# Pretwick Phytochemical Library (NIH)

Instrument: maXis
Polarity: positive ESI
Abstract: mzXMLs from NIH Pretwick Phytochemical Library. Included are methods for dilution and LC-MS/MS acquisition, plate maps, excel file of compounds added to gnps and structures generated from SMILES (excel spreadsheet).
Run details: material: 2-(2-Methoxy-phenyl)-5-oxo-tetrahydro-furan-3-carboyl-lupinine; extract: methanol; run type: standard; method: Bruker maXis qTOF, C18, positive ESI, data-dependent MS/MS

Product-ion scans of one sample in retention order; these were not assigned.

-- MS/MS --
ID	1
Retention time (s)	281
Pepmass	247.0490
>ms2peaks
103.862=51
114.974=33
115.055=47
117.951=36
130.082=48
131.053=38
142.080=51
145.106=34
145.123=70
146.072=36
148.068=69
149.091=42
155.077=44
156.085=42
157.072=42
158.072=52
159.073=32
166.069=48
167.074=37
173.095=100
182.088=24
184.068=59
188.121=47
190.061=35
191.081=33
194.921=35
203.170=32
219.088=52

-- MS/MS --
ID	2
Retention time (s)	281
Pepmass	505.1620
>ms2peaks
102.069=55
110.976=56
116.060=26
156.954=46
190.976=27
215.070=45
222.797=15
225.010=35
251.177=33
261.102=31
261.318=19
274.151=21
278.173=47
282.866=52
286.119=55
310.854=46
355.926=55
360.911=32
365.139=38
367.138=43
375.113=63
382.882=30
444.998=33
502.237=28
503.089=16
503.317=100

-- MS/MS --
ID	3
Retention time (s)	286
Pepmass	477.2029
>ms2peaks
95.017=13
100.134=11
175.036=11
182.110=11
201.944=9
216.869=8
236.914=8
244.121=7
248.786=4
250.180=100
251.039=4
251.124=8
251.167=13
251.197=10
251.771=4
253.102=9
284.143=12
292.092=7
368.903=9
382.765=8
459.239=14
460.237=9

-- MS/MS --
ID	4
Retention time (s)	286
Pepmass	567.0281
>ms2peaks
139.038=59
201.811=44
206.258=8
228.809=25
295.021=51
296.130=29
307.858=34
337.089=41
341.036=40
344.086=46
344.744=14
347.065=51
353.808=32
397.181=46
400.050=45
439.295=39
507.214=37
558.296=42
560.174=20
562.404=17
563.376=81
563.864=31
564.382=100
564.606=20
564.748=12
565.301=26
565.351=49

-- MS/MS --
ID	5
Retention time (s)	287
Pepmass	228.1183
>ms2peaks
95.084=56
97.092=35
103.035=48
105.073=37
109.102=77
111.079=47
120.096=16
125.098=51
131.003=24
135.045=100
151.147=37
154.031=54
155.011=51
166.059=55
183.078=49
193.995=47

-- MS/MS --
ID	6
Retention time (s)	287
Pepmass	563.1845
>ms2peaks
130.082=81
150.060=42
154.976=46
205.130=44
239.107=54
250.178=63
251.187=53
265.984=46
281.262=65
321.217=84
333.165=56
372.194=91
380.269=70
381.170=60
383.872=81
403.669=70
413.039=46
418.241=100
428.944=72
443.409=100
481.396=67
497.125=56
504.814=84
507.209=70
508.528=65
525.790=67
551.334=82
559.566=61

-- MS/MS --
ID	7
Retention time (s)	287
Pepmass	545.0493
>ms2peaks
117.092=34
130.080=33
145.097=38
149.094=51
166.075=46
172.083=38
208.091=34
211.082=52
237.914=42
239.116=38
244.909=44
250.176=100
263.145=35
267.141=43
268.963=38
275.088=37
279.173=35
295.197=53
301.158=38
302.867=37
303.154=36
306.825=44
322.960=33
339.061=38
341.183=36
399.155=44
433.188=41
453.198=36

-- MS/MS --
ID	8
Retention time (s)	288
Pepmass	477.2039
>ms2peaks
109.103=3
203.795=13
203.929=9
207.110=15
207.144=8
210.755=8
226.820=18
230.972=7
231.905=11
250.175=100
251.184=15
254.218=5
271.790=4
273.107=10
286.139=7
290.970=13
303.050=9
319.137=12
364.915=11
365.927=11
379.141=8
386.129=10
399.146=5
407.207=10

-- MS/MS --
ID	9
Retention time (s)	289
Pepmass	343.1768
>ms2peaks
161.103=9
165.168=11
183.181=21
184.898=15
198.060=9
211.941=7
235.889=11
240.229=100
241.236=11
241.277=12
241.922=5
243.003=13
284.140=9
334.336=6

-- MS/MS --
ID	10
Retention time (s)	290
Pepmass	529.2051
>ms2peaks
140.144=100
152.147=36
178.117=40
201.916=23
223.112=33
225.100=36
236.158=29
248.990=45
251.168=47
273.973=54
278.156=51
281.045=38
297.127=37
303.158=39
304.994=25
310.851=36
331.126=32
342.262=59
343.241=29
366.262=41
371.096=29
371.134=44
391.175=30
399.174=23
413.197=25
426.988=33
464.388=24
482.393=34

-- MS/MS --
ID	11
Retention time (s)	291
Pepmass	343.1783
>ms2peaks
110.099=9
182.104=16
183.175=8
188.911=14
190.067=13
192.923=15
201.156=10
203.199=13
217.036=9
238.117=12
240.233=100
241.237=14
242.236=32
242.916=10
271.843=12
293.025=11
341.275=13

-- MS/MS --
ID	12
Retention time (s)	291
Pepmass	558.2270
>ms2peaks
154.051=39
177.093=55
209.016=100
240.907=80
242.011=67
262.168=45
272.920=58
275.144=41
295.144=62
311.254=36
329.156=72
341.220=45
360.813=78
402.909=45
421.058=64
474.669=33
505.310=59
554.052=30
554.310=17
556.440=39

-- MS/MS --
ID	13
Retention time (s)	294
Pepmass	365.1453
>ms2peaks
129.021=56
159.076=79
204.122=8
205.931=79
217.097=100
222.934=20
256.093=51
279.089=77
294.173=66
297.147=67
311.865=82
321.191=61
347.271=39
362.296=33

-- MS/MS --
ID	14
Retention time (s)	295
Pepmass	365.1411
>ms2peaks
107.969=92
123.005=92
145.901=67
178.090=90
179.109=63
185.152=100
191.158=73
294.912=80
297.137=53
341.223=51

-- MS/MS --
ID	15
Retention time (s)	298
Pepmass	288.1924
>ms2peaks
100.076=36
118.039=36
127.015=54
141.066=35
146.067=27
149.011=34
151.010=36
160.109=24
178.919=40
180.037=39
181.018=100
181.109=36
182.027=30
193.939=48
199.036=44
209.019=87
212.919=43
234.952=42
271.052=5

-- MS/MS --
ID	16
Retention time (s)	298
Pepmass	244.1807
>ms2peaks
103.053=42
132.969=38
135.041=100
136.978=12
145.066=48
154.068=25
158.036=36
158.186=33
159.063=35
167.074=36
170.858=8
173.059=42
181.021=13
183.062=32

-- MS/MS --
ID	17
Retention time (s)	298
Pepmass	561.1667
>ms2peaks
133.082=93
148.041=100
149.104=91
159.073=82
165.073=79
168.104=73
186.088=79
186.914=68
199.246=66
204.882=73
241.123=70
258.120=66
258.158=75
258.907=64
259.160=71
276.800=64
281.115=82
281.185=91
282.214=62
288.119=64
304.896=66
333.147=91
359.917=66
362.997=68
369.162=68
373.715=62
412.869=95
555.679=100

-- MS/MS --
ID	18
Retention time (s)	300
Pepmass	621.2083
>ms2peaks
161.111=94
173.087=71
179.037=81
221.134=89
232.108=56
240.966=77
249.138=56
250.859=100
253.273=73
259.167=77
260.090=75
286.170=75
288.927=62
331.202=67
332.210=63
338.981=75
357.155=71
401.221=62
506.205=60
508.092=58
508.788=58
520.972=75
521.040=79
530.839=85
573.140=65
582.210=81
618.294=85
619.452=69

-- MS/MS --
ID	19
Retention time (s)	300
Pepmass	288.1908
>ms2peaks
101.945=60
106.091=63
121.095=49
177.022=45
178.995=52
181.019=54
181.067=45
191.122=49
226.262=15
228.090=59
241.071=43
244.259=37
245.274=71
245.832=59
270.276=100
271.287=28
286.268=32

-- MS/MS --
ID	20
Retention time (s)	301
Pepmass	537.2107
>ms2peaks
102.053=57
181.153=51
200.124=90
208.017=49
250.160=41
250.182=100
258.066=46
259.077=56
261.026=70
265.206=90
268.043=73
273.104=68
276.963=57
289.882=68
306.818=79
317.171=43
317.980=54
330.172=67
355.750=44
362.945=65
364.004=73
381.221=75
387.163=48
399.028=70
421.839=59
483.163=44
524.276=46
535.339=56

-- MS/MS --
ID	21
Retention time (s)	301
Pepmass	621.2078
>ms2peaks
120.986=73
144.927=63
158.800=56
168.965=68
201.105=53
240.951=74
304.932=85
314.716=52
329.023=53
334.260=63
384.863=68
389.716=55
394.208=69
411.137=58
427.981=66
441.684=68
476.823=94
485.440=100
496.740=61
545.560=58
548.306=65
554.859=69
557.084=66
561.423=74
585.401=56
591.468=71
596.721=58
619.379=76

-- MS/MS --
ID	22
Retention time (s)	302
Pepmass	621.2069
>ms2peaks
135.006=72
139.069=87
159.066=100
179.104=96
187.148=89
249.883=70
261.016=75
308.966=83
311.968=72
321.892=81
387.872=72
389.233=75
404.021=70
411.133=79
413.809=83
435.233=75
448.289=70
495.268=85
496.598=70
514.317=87
528.024=79
553.103=96
597.115=72
599.764=94
606.524=83
614.323=85
616.584=72
618.954=92

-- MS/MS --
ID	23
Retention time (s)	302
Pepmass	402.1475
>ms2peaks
102.062=20
112.979=25
114.054=14
116.072=17
158.117=45
174.075=57
190.136=15
211.096=25
213.887=19
225.043=20
228.198=24
230.138=100
230.187=18
231.133=19
233.007=12
241.118=12
264.831=19
285.706=12
286.197=39
287.209=18
287.890=20
291.165=16
308.900=20
323.039=13
341.018=18
342.263=22
343.276=20
399.215=22

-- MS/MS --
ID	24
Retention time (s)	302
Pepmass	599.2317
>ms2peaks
117.091=100
119.093=44
233.077=39
233.864=6
243.131=44
307.785=6
347.892=37
353.116=48
365.030=44
373.874=21
405.202=36
415.154=30
430.856=28
468.179=6
502.929=48
544.190=28
575.101=48

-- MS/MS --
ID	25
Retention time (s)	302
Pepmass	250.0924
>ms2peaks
116.929=40
134.071=38
138.959=64
146.958=67
159.051=51
161.091=33
192.077=100
194.125=55
196.061=75
220.076=27
234.123=40
248.084=39

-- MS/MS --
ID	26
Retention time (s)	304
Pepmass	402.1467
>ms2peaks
116.076=51
133.072=39
158.121=43
171.992=46
174.077=97
179.167=53
190.084=52
195.882=39
209.146=43
211.093=34
217.063=56
218.140=37
230.138=69
230.764=18
231.060=30
231.140=46
242.882=26
283.231=37
283.268=53
285.208=40
286.202=100
301.089=5
342.264=51
343.259=13
399.131=19

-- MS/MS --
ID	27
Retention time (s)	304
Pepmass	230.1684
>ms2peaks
96.030=11
150.973=33
160.936=45
163.046=44
171.004=30
179.053=21
179.994=28
189.160=40
208.030=42
227.174=59
228.273=100

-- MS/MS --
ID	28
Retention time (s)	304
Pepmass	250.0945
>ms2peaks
98.978=30
116.935=56
129.074=49
132.960=37
150.053=37
152.995=50
158.041=15
160.039=38
170.978=50
176.059=24
178.056=59
184.965=12
191.074=38
196.064=100
197.112=33
199.930=31
219.055=35
220.064=31
238.089=48

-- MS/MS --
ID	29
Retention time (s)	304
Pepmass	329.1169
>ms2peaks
119.926=52
178.952=89
190.059=63
202.901=63
221.937=73
246.094=54
263.914=93
265.070=100
271.056=59

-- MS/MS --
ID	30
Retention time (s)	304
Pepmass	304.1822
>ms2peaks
101.064=43
101.944=46
107.079=31
110.854=5
115.038=36
122.054=43
137.973=47
167.970=35
176.969=34
206.006=32
212.225=29
239.076=18
241.940=16
256.264=100
261.086=64
265.190=45
268.956=32
269.028=15
276.344=5
302.240=41
